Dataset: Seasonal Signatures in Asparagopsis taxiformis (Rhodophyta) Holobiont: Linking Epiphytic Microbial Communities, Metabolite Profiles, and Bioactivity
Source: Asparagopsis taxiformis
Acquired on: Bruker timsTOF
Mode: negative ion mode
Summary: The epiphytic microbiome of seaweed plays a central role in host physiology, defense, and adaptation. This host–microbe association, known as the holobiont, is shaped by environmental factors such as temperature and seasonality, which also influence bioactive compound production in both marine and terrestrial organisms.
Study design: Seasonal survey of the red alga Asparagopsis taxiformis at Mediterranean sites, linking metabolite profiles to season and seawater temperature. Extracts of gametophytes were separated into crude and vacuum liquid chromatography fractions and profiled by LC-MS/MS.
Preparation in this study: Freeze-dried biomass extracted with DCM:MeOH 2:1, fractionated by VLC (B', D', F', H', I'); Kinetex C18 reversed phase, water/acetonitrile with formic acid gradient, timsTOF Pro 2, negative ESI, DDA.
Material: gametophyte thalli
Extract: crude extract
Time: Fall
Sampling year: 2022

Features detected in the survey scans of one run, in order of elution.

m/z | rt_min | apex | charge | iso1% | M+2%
476.276 | 10.00 | 9.2e3 | 1 | 30 | -
819.529 | 10.00 | 6.4e3 | - | - | -
332.297 | 10.00 | 5.8e3 | - | - | -
536.295 | 10.00 | 3.1e3 | - | - | -
345.016 | 10.00 | 3.0e3 | - | - | -
309.281 | 10.03 | 1.3e4 | 1 | 25 | -
405.037 | 10.03 | 6.0e3 | - | - | -
765.529 | 10.03 | 4.3e3 | 1 | 51 | -
741.516 | 10.03 | 2.3e3 | - | - | -
876.633 | 10.06 | 5.3e3 | 1 | 56 | -
479.374 | 10.06 | 2.8e3 | - | - | -
445.369 | 10.09 | 1.4e4 | 1 | 32 | -
441.263 | 10.09 | 7.1e3 | - | - | -
832.324 | 10.09 | 4.8e3 | 1 | 40 | -
840.657 | 10.12 | 4.2e3 | 1 | 61 | -
818.309 | 10.12 | 2.6e3 | - | - | -
767.528 | 10.12 | 2.5e3 | - | - | -
900.678 | 10.15 | 4.6e3 | 1 | 55 | -
481.303 | 10.15 | 2.5e3 | - | - | -
405.286 | 10.18 | 8.0e3 | - | - | -
365.265 | 10.18 | 4.6e3 | - | - | -
878.639 | 10.18 | 3.1e3 | - | - | -
720.296 | 10.21 | 5.7e3 | - | - | -
328.286 | 10.21 | 3.7e3 | - | - | -
442.266 | 10.21 | 2.7e3 | - | - | -
451.293 | 10.24 | 1.1e4 | - | - | -
406.289 | 10.27 | 2.5e3 | - | - | -
311.296 | 10.27 | 2.4e3 | - | - | -
389.310 | 10.31 | 2.2e5 | 1 | 29 | 6
112.986 | 10.31 | 2.2e4 | - | - | -
691.495 | 10.31 | 2.8e3 | 1 | 49 | -
239.060 | 10.34 | 6.7e3 | - | - | -
655.423 | 10.34 | 6.5e3 | - | - | -
407.353 | 10.34 | 5.3e3 | - | - | -
375.294 | 10.37 | 8.9e4 | 1 | 27 | 7
607.458 | 10.37 | 1.7e4 | 1 | 47 | 11
621.474 | 10.37 | 1.4e4 | 1 | 36 | 10
821.545 | 10.37 | 3.3e3 | - | - | -
297.281 | 10.43 | 6.4e3 | - | - | -
452.295 | 10.43 | 3.6e3 | - | - | -
